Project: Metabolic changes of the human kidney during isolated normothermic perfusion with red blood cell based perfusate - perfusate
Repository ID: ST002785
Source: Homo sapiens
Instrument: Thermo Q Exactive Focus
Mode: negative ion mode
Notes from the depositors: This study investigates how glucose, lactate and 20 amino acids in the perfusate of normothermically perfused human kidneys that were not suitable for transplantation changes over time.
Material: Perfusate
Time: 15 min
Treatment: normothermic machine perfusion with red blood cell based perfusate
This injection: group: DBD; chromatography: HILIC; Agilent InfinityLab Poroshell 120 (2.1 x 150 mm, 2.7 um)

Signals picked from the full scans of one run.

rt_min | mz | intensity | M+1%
11.25 | 140.986 | 4.4e4 | -
11.26 | 163.024 | 2.0e5 | -
11.26 | 118.927 | 3.3e4 | -
11.27 | 138.019 | 5.3e4 | -
11.28 | 833.194 | 7.5e4 | 33
11.28 | 119.069 | 5.4e4 | -
11.28 | 122.032 | 3.3e4 | -
11.29 | 95.980 | 7.8e4 | -
11.29 | 88.040 | 7.8e4 | -
11.29 | 140.986 | 4.8e4 | -
11.29 | 216.853 | 1.8e5 | -
11.29 | 228.876 | 9.7e4 | -
11.29 | 136.891 | 7.6e4 | -
11.29 | 175.036 | 4.7e4 | -
11.29 | 217.854 | 4.3e4 | -
11.29 | 230.873 | 3.4e4 | -
11.31 | 229.011 | 1.7e5 | -
11.31 | 416.597 | 1.5e5 | -
11.31 | 463.978 | 1.5e5 | -
11.31 | 420.027 | 4.3e4 | -
11.31 | 580.162 | 4.3e4 | -
11.31 | 122.033 | 3.7e4 | -
11.31 | 461.980 | 1.6e5 | -
11.31 | 122.907 | 8.8e4 | -
11.32 | 418.030 | 1.1e5 | -
11.33 | 94.990 | 2.9e5 | -
11.33 | 171.006 | 2.2e5 | -
11.34 | 290.077 | 2.7e5 | -
11.34 | 140.917 | 1.4e5 | -
11.34 | 386.003 | 3.4e4 | -
11.34 | 125.900 | 3.4e4 | -
11.35 | 96.986 | 3.5e4 | -
11.35 | 142.979 | 3.5e4 | -
11.35 | 156.005 | 1.0e5 | -
11.36 | 154.062 | 1.1e5 | -
11.37 | 525.143 | 4.3e4 | -
11.37 | 646.185 | 3.5e4 | -
11.37 | 668.178 | 3.4e4 | 60
11.37 | 861.266 | 1.9e5 | 36
11.37 | 1007.320 | 7.4e4 | 40
11.37 | 585.164 | 5.3e4 | -
11.37 | 699.218 | 4.4e4 | -
11.37 | 792.240 | 3.9e4 | -
11.37 | 190.035 | 3.5e4 | -
11.38 | 577.152 | 3.3e4 | -
11.38 | 96.976 | 1.1e5 | -
11.39 | 790.243 | 1.7e5 | 42
11.39 | 110.985 | 7.2e4 | -
11.39 | 316.116 | 6.8e4 | -
11.40 | 177.040 | 3.0e5 | 8
11.40 | 371.082 | 1.2e5 | 17
11.40 | 549.166 | 1.2e5 | 22
11.40 | 566.189 | 9.0e4 | -
11.40 | 566.157 | 6.7e4 | 20
11.40 | 539.138 | 5.9e4 | -
11.40 | 221.066 | 5.7e4 | -
11.40 | 126.056 | 5.0e4 | -
11.40 | 159.077 | 4.5e4 | -
11.40 | 125.900 | 3.5e4 | -
11.40 | 96.977 | 3.5e4 | -
11.41 | 296.037 | 4.1e4 | -
11.42 | 348.103 | 1.4e5 | -
11.42 | 159.077 | 4.5e4 | -
11.42 | 96.986 | 3.2e4 | -
11.43 | 364.055 | 3.9e4 | -
11.44 | 202.035 | 6.4e4 | -
11.44 | 214.048 | 4.0e4 | -
11.45 | 373.065 | 6.9e4 | -
11.45 | 76.970 | 4.4e4 | -
11.45 | 615.174 | 3.7e4 | -
11.45 | 272.826 | 1.1e5 | -
11.46 | 427.007 | 6.9e4 | -
11.46 | 232.979 | 3.6e4 | -
11.47 | 386.049 | 1.3e5 | -
11.47 | 399.094 | 1.3e5 | -
11.47 | 209.030 | 3.6e4 | -
11.48 | 184.994 | 4.1e4 | -
11.48 | 158.993 | 1.6e5 | -
11.48 | 210.991 | 5.3e4 | -
11.48 | 225.008 | 3.9e4 | -
11.48 | 398.098 | 3.4e4 | -
11.49 | 196.976 | 2.9e5 | -
11.49 | 576.189 | 3.9e4 | 33
11.49 | 561.147 | 2.3e5 | 24
11.49 | 560.151 | 6.3e4 | -
11.49 | 147.946 | 3.5e4 | -
11.50 | 287.081 | 2.9e5 | -
11.50 | 168.050 | 1.0e5 | -
11.50 | 723.198 | 6.3e4 | -
11.50 | 311.085 | 6.2e4 | -
11.50 | 189.088 | 4.0e4 | -
11.51 | 290.088 | 1.7e5 | -
11.51 | 271.093 | 1.6e5 | -
11.51 | 167.983 | 7.4e4 | -
11.51 | 157.005 | 6.8e4 | -
11.51 | 388.083 | 4.5e4 | -
11.51 | 603.085 | 3.3e4 | -
11.53 | 210.910 | 6.8e4 | -
11.53 | 272.876 | 4.2e4 | -
11.53 | 387.080 | 2.9e5 | -
11.53 | 140.986 | 5.6e4 | -
11.53 | 100.985 | 4.9e4 | -
11.53 | 125.900 | 4.0e4 | -
11.53 | 192.911 | 3.9e4 | -
11.54 | 167.057 | 1.2e5 | -
11.54 | 245.015 | 4.9e4 | -
11.54 | 306.082 | 3.4e4 | -
11.54 | 232.998 | 3.3e4 | -
11.54 | 217.853 | 1.2e5 | -
11.54 | 214.859 | 5.5e4 | -
11.54 | 198.899 | 4.2e4 | -
11.54 | 699.113 | 3.4e4 | -
11.54 | 159.077 | 3.2e4 | -
11.55 | 274.872 | 3.0e5 | -
11.55 | 315.041 | 1.4e5 | -
11.55 | 195.905 | 1.3e5 | -
11.55 | 274.824 | 1.2e5 | -
11.55 | 293.027 | 9.3e4 | -
11.55 | 294.831 | 6.6e4 | -
11.55 | 258.877 | 6.3e4 | -
11.55 | 555.153 | 6.0e4 | -
11.55 | 162.041 | 4.9e4 | -
11.55 | 275.872 | 4.1e4 | -
11.55 | 270.877 | 3.6e4 | -
11.55 | 464.021 | 3.5e4 | -
11.56 | 254.913 | 1.9e5 | -
11.56 | 292.923 | 1.2e5 | -
11.56 | 216.928 | 9.3e4 | -
11.56 | 322.055 | 3.7e4 | -
11.56 | 99.006 | 2.5e5 | -
11.56 | 98.972 | 1.9e5 | -
11.56 | 246.950 | 6.9e4 | -
11.56 | 159.965 | 5.4e4 | -
11.56 | 238.918 | 3.3e4 | -
11.57 | 156.001 | 2.5e5 | -
11.57 | 181.900 | 1.0e5 | -
11.57 | 178.951 | 9.2e4 | -
11.57 | 198.893 | 7.9e4 | -
11.57 | 291.108 | 5.3e4 | -
11.57 | 175.946 | 4.3e4 | -
11.57 | 384.055 | 4.1e4 | -
11.57 | 293.018 | 3.5e4 | -
11.57 | 98.974 | 1.2e5 | -
11.57 | 178.884 | 8.0e4 | -
11.57 | 125.900 | 3.7e4 | -
11.59 | 234.933 | 1.2e5 | -
11.59 | 314.889 | 1.1e5 | -
11.59 | 386.039 | 1.0e5 | -
11.59 | 314.899 | 9.6e4 | -
11.59 | 154.014 | 4.1e4 | -
11.60 | 541.052 | 4.0e4 | -
11.61 | 370.910 | 2.3e5 | -
11.61 | 123.902 | 1.1e5 | -
11.61 | 186.964 | 4.4e4 | -
11.61 | 379.000 | 4.4e4 | -
11.61 | 484.024 | 4.0e4 | -
11.61 | 523.997 | 3.3e4 | -
11.63 | 270.908 | 1.4e5 | -
11.63 | 125.900 | 5.0e4 | -
11.63 | 294.915 | 2.0e5 | -
11.63 | 202.948 | 6.3e4 | -
11.63 | 505.987 | 3.3e4 | -
11.65 | 121.039 | 2.2e5 | -
11.65 | 212.912 | 1.3e5 | -
11.65 | 449.901 | 1.2e5 | -
11.65 | 259.022 | 8.3e4 | -
11.66 | 294.890 | 1.1e5 | -
11.66 | 234.975 | 2.4e5 | -
11.66 | 201.025 | 1.7e5 | -
11.66 | 314.889 | 1.5e5 | -
11.66 | 118.998 | 1.4e5 | -
11.66 | 560.019 | 9.5e4 | -
11.66 | 470.879 | 7.9e4 | -
11.67 | 202.987 | 1.2e5 | -
11.67 | 276.880 | 9.2e4 | -
11.67 | 115.003 | 1.2e5 | -
11.67 | 165.040 | 9.8e4 | -
11.68 | 467.046 | 2.1e5 | -
11.68 | 274.937 | 1.6e5 | -
11.68 | 199.957 | 1.5e5 | -
11.68 | 177.964 | 1.5e5 | -
11.68 | 504.993 | 1.1e5 | -
11.69 | 446.027 | 1.3e5 | -
11.69 | 89.991 | 8.7e4 | -
11.69 | 555.841 | 8.6e4 | -
11.69 | 663.852 | 1.2e5 | -
11.69 | 79.966 | 7.2e4 | -
11.70 | 372.889 | 3.0e5 | -
11.70 | 839.813 | 1.8e5 | -
11.70 | 193.023 | 2.5e5 | -
11.70 | 201.412 | 1.9e5 | -
11.70 | 714.817 | 1.8e5 | -
11.70 | 642.823 | 1.6e5 | -
11.70 | 548.844 | 1.5e5 | -
11.70 | 115.076 | 9.3e4 | -
11.71 | 350.738 | 2.6e5 | -
11.71 | 284.267 | 1.5e5 | -
11.72 | 76.978 | 2.0e5 | -
11.72 | 813.963 | 1.5e5 | -
11.73 | 713.836 | 2.8e5 | -
11.73 | 751.832 | 2.1e5 | -
11.73 | 908.349 | 2.0e5 | -
11.73 | 758.763 | 1.7e5 | -
11.73 | 357.909 | 1.6e5 | -
11.73 | 711.359 | 9.6e4 | -
11.73 | 730.805 | 2.2e5 | -
11.73 | 643.324 | 1.6e5 | -
11.73 | 412.847 | 1.6e5 | -
11.73 | 537.871 | 9.9e4 | -
11.74 | 802.797 | 1.9e5 | -
11.74 | 663.852 | 1.6e5 | -
11.74 | 538.856 | 1.4e5 | -
11.74 | 465.040 | 1.0e5 | -
11.74 | 85.029 | 9.1e4 | -
11.74 | 111.008 | 2.8e5 | -
11.74 | 149.009 | 1.3e5 | -
11.75 | 703.347 | 2.8e5 | -
11.75 | 879.807 | 2.4e5 | -
11.75 | 467.362 | 2.2e5 | -
11.75 | 636.822 | 1.3e5 | -
11.75 | 366.982 | 2.8e5 | -
11.75 | 199.957 | 2.6e5 | -
11.75 | 819.870 | 2.5e5 | -
11.75 | 287.081 | 1.9e5 | -
11.75 | 79.966 | 1.0e5 | -
11.76 | 570.800 | 2.2e5 | -
11.76 | 724.827 | 2.2e5 | -
11.76 | 626.837 | 2.2e5 | -
11.76 | 276.879 | 1.7e5 | -
11.76 | 130.087 | 1.0e5 | -
11.76 | 791.327 | 2.9e5 | 84
11.76 | 403.831 | 2.6e5 | -
11.76 | 801.815 | 2.5e5 | -
11.76 | 568.839 | 2.0e5 | -
11.76 | 205.035 | 2.0e5 | -
11.76 | 584.975 | 1.8e5 | -
11.76 | 889.794 | 1.5e5 | -
11.76 | 315.040 | 1.2e5 | -
11.76 | 643.911 | 1.2e5 | -
11.77 | 394.836 | 2.4e5 | -
11.77 | 534.870 | 1.8e5 | -
11.77 | 907.850 | 1.7e5 | -
11.77 | 731.892 | 2.0e5 | -
11.77 | 332.083 | 1.4e5 | -
11.77 | 388.866 | 1.3e5 | -
11.77 | 70.419 | 1.2e5 | -
11.77 | 348.865 | 1.2e5 | -
11.78 | 995.327 | 2.4e5 | -
11.78 | 584.798 | 2.0e5 | -
11.78 | 820.371 | 1.7e5 | -
11.79 | 93.981 | 2.1e5 | -
11.79 | 731.303 | 1.0e5 | -
11.79 | 350.049 | 1.3e5 | -
11.80 | 353.927 | 2.1e5 | -
11.80 | 393.877 | 2.0e5 | -
11.80 | 714.817 | 1.7e5 | -
11.80 | 640.002 | 1.9e5 | -
11.80 | 935.891 | 1.6e5 | -
11.80 | 252.943 | 1.2e5 | -
11.81 | 149.009 | 1.3e5 | -
11.81 | 193.023 | 2.4e5 | -
11.81 | 287.081 | 1.2e5 | -
11.81 | 101.024 | 9.9e4 | -
11.81 | 354.928 | 9.2e4 | -
11.82 | 156.894 | 3.1e5 | -
11.82 | 625.854 | 2.8e5 | -
11.82 | 86.974 | 2.4e5 | -
11.82 | 268.938 | 9.7e4 | -
11.82 | 732.390 | 1.8e5 | -
11.83 | 350.739 | 3.0e5 | -
11.83 | 174.900 | 2.2e5 | -
11.84 | 426.020 | 3.1e5 | -
11.84 | 294.890 | 1.1e5 | -
11.84 | 555.843 | 1.0e5 | -
11.85 | 252.943 | 1.8e5 | -
11.85 | 79.966 | 6.6e4 | -
11.86 | 195.935 | 2.5e5 | -
11.86 | 201.412 | 2.4e5 | -
11.86 | 85.029 | 1.1e5 | -
11.86 | 445.034 | 2.4e5 | -
11.86 | 177.964 | 1.7e5 | -
11.86 | 161.046 | 1.1e5 | -
11.86 | 99.006 | 8.4e4 | -
11.87 | 186.928 | 1.5e5 | -
11.87 | 272.887 | 2.8e5 | -
11.87 | 320.062 | 2.4e5 | -
11.87 | 342.938 | 2.2e5 | -
11.87 | 159.893 | 1.4e5 | -
11.87 | 446.026 | 1.3e5 | -
11.87 | 412.847 | 1.2e5 | -
11.87 | 312.964 | 1.0e5 | -
11.87 | 103.003 | 8.8e4 | -
11.88 | 175.006 | 2.4e5 | -
11.88 | 450.845 | 2.1e5 | -
11.88 | 196.914 | 1.8e5 | -
11.88 | 584.975 | 1.5e5 | -
11.88 | 394.872 | 9.4e4 | -
11.89 | 164.895 | 1.2e5 | -
11.89 | 196.895 | 1.2e5 | -
11.89 | 496.025 | 1.1e5 | -
11.89 | 731.892 | 1.0e5 | -
11.89 | 117.019 | 9.6e4 | -
11.89 | 276.886 | 8.0e4 | -
11.89 | 465.041 | 7.5e4 | -
11.89 | 76.979 | 1.8e5 | -
11.90 | 205.034 | 1.2e5 | -
11.90 | 791.827 | 1.2e5 | -
11.91 | 256.871 | 1.4e5 | -
11.91 | 813.963 | 1.1e5 | -
11.91 | 227.201 | 8.4e4 | -
11.91 | 401.336 | 7.5e4 | -
11.91 | 143.071 | 6.5e4 | -
11.91 | 350.741 | 2.7e5 | -
11.91 | 270.908 | 8.7e4 | -
11.91 | 799.338 | 6.4e4 | -
11.92 | 366.044 | 9.8e4 | -
11.92 | 111.000 | 6.7e4 | -
11.92 | 324.936 | 6.1e4 | -
11.93 | 194.409 | 1.2e5 | -
11.93 | 160.892 | 8.7e4 | -
11.93 | 118.999 | 7.1e4 | -
11.93 | 157.087 | 8.9e4 | -
11.93 | 394.881 | 7.0e4 | -
11.93 | 96.960 | 6.5e4 | -
11.93 | 124.040 | 5.8e4 | -
11.94 | 186.929 | 1.2e5 | -
11.94 | 119.069 | 5.9e4 | -
11.94 | 162.893 | 1.6e5 | -
11.94 | 174.900 | 1.5e5 | -
11.94 | 287.077 | 1.2e5 | -
11.94 | 101.060 | 9.9e4 | -
11.94 | 579.795 | 8.3e4 | -
11.94 | 149.009 | 6.9e4 | -
11.94 | 503.160 | 6.6e4 | -
11.94 | 315.253 | 5.6e4 | -
11.94 | 79.966 | 3.9e4 | -
11.95 | 820.371 | 5.8e4 | -
11.95 | 276.879 | 1.4e5 | -
11.95 | 354.927 | 4.8e4 | -
11.96 | 348.816 | 1.1e5 | -
11.96 | 313.355 | 1.0e5 | -
11.96 | 373.905 | 6.0e4 | -
11.96 | 165.951 | 1.3e5 | -
11.96 | 167.057 | 1.1e5 | -
11.97 | 252.944 | 8.1e4 | -
11.97 | 302.836 | 7.5e4 | -
11.97 | 156.893 | 1.8e5 | -
11.98 | 193.911 | 1.2e5 | -
11.98 | 351.091 | 1.2e5 | -
11.98 | 393.856 | 8.6e4 | -
11.98 | 171.103 | 8.6e4 | -
11.99 | 156.895 | 1.4e5 | -
11.99 | 312.856 | 8.8e4 | -
11.99 | 484.025 | 5.0e4 | -
11.99 | 161.894 | 4.8e4 | -
11.99 | 394.857 | 4.7e4 | -
12.00 | 175.008 | 1.0e5 | -
12.00 | 144.111 | 8.4e4 | -
12.00 | 116.071 | 7.2e4 | -
12.00 | 174.907 | 1.7e5 | -
12.01 | 199.957 | 1.2e5 | -
12.01 | 633.842 | 1.1e5 | -
12.01 | 171.139 | 1.0e5 | -
12.01 | 165.040 | 7.3e4 | -
12.01 | 168.050 | 7.0e4 | -
12.01 | 612.757 | 4.2e4 | -
12.02 | 157.087 | 7.6e4 | -
12.02 | 88.040 | 4.4e4 | -
12.02 | 145.050 | 3.4e4 | -
12.02 | 897.782 | 9.0e4 | -
12.03 | 721.823 | 1.0e5 | -
12.03 | 76.979 | 9.8e4 | -
12.03 | 196.895 | 8.1e4 | -
12.03 | 307.876 | 1.6e5 | -
12.03 | 306.375 | 1.4e5 | -
12.03 | 174.901 | 1.3e5 | -
12.03 | 182.093 | 7.1e4 | -
12.03 | 166.023 | 4.4e4 | -
12.03 | 79.966 | 4.1e4 | -
12.04 | 149.072 | 6.3e4 | -
12.04 | 436.798 | 4.0e4 | -
12.04 | 76.970 | 3.3e4 | -
12.04 | 130.087 | 9.6e4 | -
12.04 | 122.024 | 3.7e4 | -
12.05 | 306.875 | 1.7e5 | -
12.05 | 809.804 | 8.3e4 | -
12.05 | 360.957 | 7.1e4 | -
12.05 | 838.347 | 5.9e4 | -
12.05 | 828.780 | 5.8e4 | -
12.06 | 168.050 | 8.5e4 | -
12.06 | 281.248 | 4.5e4 | -
12.06 | 566.839 | 1.4e5 | -
12.06 | 131.071 | 5.5e4 | -
12.06 | 294.890 | 4.4e4 | -
12.06 | 484.025 | 4.3e4 | -
12.06 | 378.912 | 4.1e4 | -
12.06 | 143.021 | 3.3e4 | -
12.07 | 276.886 | 7.1e4 | -
12.08 | 175.006 | 1.4e5 | -
12.08 | 203.914 | 8.1e4 | -
